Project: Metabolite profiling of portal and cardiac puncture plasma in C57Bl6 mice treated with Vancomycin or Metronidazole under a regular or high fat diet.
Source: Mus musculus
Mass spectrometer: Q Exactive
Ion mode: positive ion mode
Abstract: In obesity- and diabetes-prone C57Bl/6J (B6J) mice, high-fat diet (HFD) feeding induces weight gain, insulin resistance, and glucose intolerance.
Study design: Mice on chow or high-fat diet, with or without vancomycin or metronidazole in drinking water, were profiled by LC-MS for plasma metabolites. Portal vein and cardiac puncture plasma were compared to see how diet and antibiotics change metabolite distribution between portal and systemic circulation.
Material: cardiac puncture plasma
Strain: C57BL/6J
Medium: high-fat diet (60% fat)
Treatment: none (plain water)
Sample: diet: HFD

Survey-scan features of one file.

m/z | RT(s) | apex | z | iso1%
79.021 | 514 | 5.7e6 | - | -
153.069 | 515 | 1.0e7 | 2 | 18
173.582 | 515 | 4.9e6 | 2 | 18
305.130 | 516 | 1.5e7 | 1 | 17
79.021 | 516 | 5.4e6 | - | -
79.021 | 519 | 6.1e6 | - | -
104.070 | 519 | 4.4e6 | - | -
104.070 | 520 | 4.6e6 | 1 | 5
128.019 | 521 | 9.0e6 | 1 | 13
169.045 | 521 | 5.1e6 | 1 | 11
110.008 | 521 | 7.9e6 | 1 | 3
151.034 | 522 | 5.1e7 | 1 | 4
152.035 | 522 | 5.8e6 | 1 | 10
265.014 | 522 | 4.3e6 | 1 | 26
192.061 | 522 | 3.5e6 | 1 | 9
204.122 | 523 | 3.7e8 | 1 | 10
79.021 | 524 | 5.9e6 | 1 | 3
146.117 | 527 | 1.2e7 | - | -
79.021 | 527 | 5.5e6 | - | -
167.012 | 528 | 5.0e6 | - | -
146.117 | 528 | 2.5e7 | 1 | 8
125.986 | 528 | 5.5e6 | - | -
79.021 | 530 | 6.4e6 | - | -
125.986 | 533 | 1.7e7 | 1 | 3
167.012 | 533 | 1.5e7 | 1 | 6
143.996 | 533 | 3.7e6 | 1 | 4
162.112 | 534 | 7.0e8 | 1 | 8
125.986 | 535 | 1.6e7 | - | -
167.012 | 536 | 1.3e7 | - | -
79.021 | 538 | 5.7e6 | - | -
167.012 | 539 | 9.7e6 | - | -
125.985 | 542 | 8.0e6 | - | -
79.021 | 543 | 5.9e6 | - | -
125.985 | 544 | 7.7e6 | - | -
118.086 | 545 | 5.8e8 | 1 | 6
235.164 | 545 | 8.2e6 | 1 | 10
257.145 | 545 | 3.1e7 | 1 | 11
140.067 | 545 | 8.3e6 | - | -
79.021 | 545 | 5.6e6 | - | -
119.089 | 546 | 3.4e7 | 1 | 8
